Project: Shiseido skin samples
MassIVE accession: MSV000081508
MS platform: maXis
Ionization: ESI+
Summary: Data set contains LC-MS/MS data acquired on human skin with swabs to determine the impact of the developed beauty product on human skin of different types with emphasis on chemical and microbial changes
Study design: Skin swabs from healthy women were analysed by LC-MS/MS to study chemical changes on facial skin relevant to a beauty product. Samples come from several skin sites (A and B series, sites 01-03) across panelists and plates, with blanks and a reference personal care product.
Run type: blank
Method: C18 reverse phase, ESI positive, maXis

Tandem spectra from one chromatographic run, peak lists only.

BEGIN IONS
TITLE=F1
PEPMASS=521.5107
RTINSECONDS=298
507.501 100
498.499 23
498.651 18
442.848 15
507.996 13
332.899 13
313.881 11
484.795 11
250.905 11
482.322 11
END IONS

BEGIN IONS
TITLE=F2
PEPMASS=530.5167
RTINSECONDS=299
507.498 100
507.995 40
389.849 29
494.806 28
271.923 28
464.791 27
510.107 26
336.858 26
506.813 25
508.839 24
END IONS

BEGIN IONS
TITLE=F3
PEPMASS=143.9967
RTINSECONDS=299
143.997 100
84.961 96
133.978 68
102.970 47
125.990 40
124.974 36
120.979 31
115.964 25
124.051 18
88.024 15
END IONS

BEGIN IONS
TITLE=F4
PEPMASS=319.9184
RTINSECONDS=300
232.934 100
251.909 62
241.939 51
300.917 43
223.932 42
233.934 42
271.923 42
261.911 36
253.910 35
214.930 34
END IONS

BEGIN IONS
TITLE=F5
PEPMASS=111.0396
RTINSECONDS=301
88.023 100
97.029 46
99.014 18
91.028 15
79.016 14
87.002 14
98.966 13
100.032 13
87.094 12
90.879 6
END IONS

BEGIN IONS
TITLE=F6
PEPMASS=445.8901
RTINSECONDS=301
271.939 100
262.919 91
370.027 90
412.974 83
332.965 81
382.361 76
398.857 73
334.099 72
273.913 69
288.888 65
END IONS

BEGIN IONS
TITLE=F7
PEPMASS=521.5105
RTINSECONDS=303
498.497 100
507.497 95
424.725 20
321.940 20
309.997 17
426.839 17
501.434 17
480.992 16
247.876 16
485.650 15
END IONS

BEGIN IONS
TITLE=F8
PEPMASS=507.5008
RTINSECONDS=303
452.793 100
498.491 81
402.293 62
420.847 62
498.990 62
395.488 61
332.881 60
389.392 57
473.804 53
240.958 49
END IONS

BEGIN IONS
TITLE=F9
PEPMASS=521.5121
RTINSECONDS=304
507.498 100
498.489 83
507.994 26
354.798 19
439.075 19
393.096 18
392.860 17
265.894 15
506.850 15
435.854 15
END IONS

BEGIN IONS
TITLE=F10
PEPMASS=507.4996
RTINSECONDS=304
507.496 100
498.993 30
498.490 23
446.845 21
386.473 20
409.482 20
363.002 19
479.162 18
321.920 18
95.017 17
END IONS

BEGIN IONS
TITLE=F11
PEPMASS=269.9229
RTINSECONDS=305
234.950 100
250.939 60
251.910 29
252.962 23
269.927 19
234.903 19
253.912 19
221.936 15
268.168 15
216.940 13
END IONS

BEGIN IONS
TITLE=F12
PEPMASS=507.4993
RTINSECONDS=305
507.501 100
498.497 61
435.769 25
370.379 24
451.495 24
340.409 22
433.953 20
339.900 18
408.826 18
465.844 17
END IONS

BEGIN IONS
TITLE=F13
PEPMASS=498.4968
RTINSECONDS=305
498.496 100
345.783 53
232.930 51
252.942 49
489.504 49
408.868 45
437.140 44
424.490 41
95.008 39
360.379 37
END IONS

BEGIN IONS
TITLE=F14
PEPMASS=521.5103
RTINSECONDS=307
507.498 100
498.491 59
313.884 33
413.900 20
508.492 19
489.516 16
341.873 16
442.163 16
422.765 16
413.755 15
END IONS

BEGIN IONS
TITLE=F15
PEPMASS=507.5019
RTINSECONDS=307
507.497 100
498.492 64
488.807 29
480.825 24
422.980 22
377.888 22
403.360 21
253.056 21
229.924 20
470.792 20
END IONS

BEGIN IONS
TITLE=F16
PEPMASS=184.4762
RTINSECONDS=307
133.979 100
144.981 58
173.973 53
131.969 51
172.969 50
159.970 48
84.959 32
182.025 29
160.967 25
166.988 22
END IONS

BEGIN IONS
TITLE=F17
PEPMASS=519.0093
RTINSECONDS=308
507.500 100
507.999 33
498.492 31
519.008 22
435.853 18
510.037 13
480.975 12
395.484 12
279.864 12
454.821 12
END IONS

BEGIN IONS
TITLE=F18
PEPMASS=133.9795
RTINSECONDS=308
133.983 100
124.973 79
126.967 28
116.003 26
END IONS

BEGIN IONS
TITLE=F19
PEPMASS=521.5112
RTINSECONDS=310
507.502 100
498.996 54
498.489 53
310.914 35
516.502 34
508.002 33
423.820 32
504.696 30
422.834 28
451.497 28
END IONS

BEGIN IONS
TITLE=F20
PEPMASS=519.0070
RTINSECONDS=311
498.495 100
507.491 49
418.308 34
479.817 29
498.989 29
451.491 25
351.830 24
519.005 24
507.994 24
444.127 22
END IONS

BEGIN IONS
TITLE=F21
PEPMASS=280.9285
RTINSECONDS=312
269.919 100
195.914 42
260.974 40
239.936 38
230.931 37
203.919 36
191.911 36
248.944 36
224.891 35
227.201 34
END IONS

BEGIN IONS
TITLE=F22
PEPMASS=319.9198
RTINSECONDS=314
223.930 100
214.920 47
241.936 47
232.947 42
254.873 36
233.068 33
282.892 30
233.894 30
205.917 26
275.936 26
END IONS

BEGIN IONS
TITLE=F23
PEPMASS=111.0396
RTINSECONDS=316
97.028 100
79.017 85
88.024 75
109.036 69
96.008 43
74.978 38
87.005 35
100.030 34
91.878 12
END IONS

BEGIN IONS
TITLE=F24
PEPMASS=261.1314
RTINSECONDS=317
261.130 100
175.939 10
206.896 9
251.905 8
194.904 8
234.926 7
244.952 4
END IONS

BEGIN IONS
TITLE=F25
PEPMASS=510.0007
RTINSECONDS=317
507.503 100
498.490 31
506.827 25
507.822 22
472.808 21
480.482 21
457.828 19
442.473 18
483.798 17
451.519 16
END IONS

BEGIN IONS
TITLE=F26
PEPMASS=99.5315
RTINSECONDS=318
88.023 100
79.017 86
97.029 75
END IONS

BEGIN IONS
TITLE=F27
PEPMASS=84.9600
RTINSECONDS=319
84.959 100
END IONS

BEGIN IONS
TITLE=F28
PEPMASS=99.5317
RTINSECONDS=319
88.023 100
97.030 89
89.024 24
79.017 5
97.073 4
91.025 3
END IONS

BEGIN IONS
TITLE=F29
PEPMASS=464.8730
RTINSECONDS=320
446.847 100
428.854 94
314.848 65
464.873 62
447.840 50
184.014 43
410.826 42
439.485 38
263.878 36
425.334 35
END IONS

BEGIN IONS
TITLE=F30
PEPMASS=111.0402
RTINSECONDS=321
88.023 100
100.031 66
97.029 53
79.018 48
91.026 40
98.024 25
87.006 17
END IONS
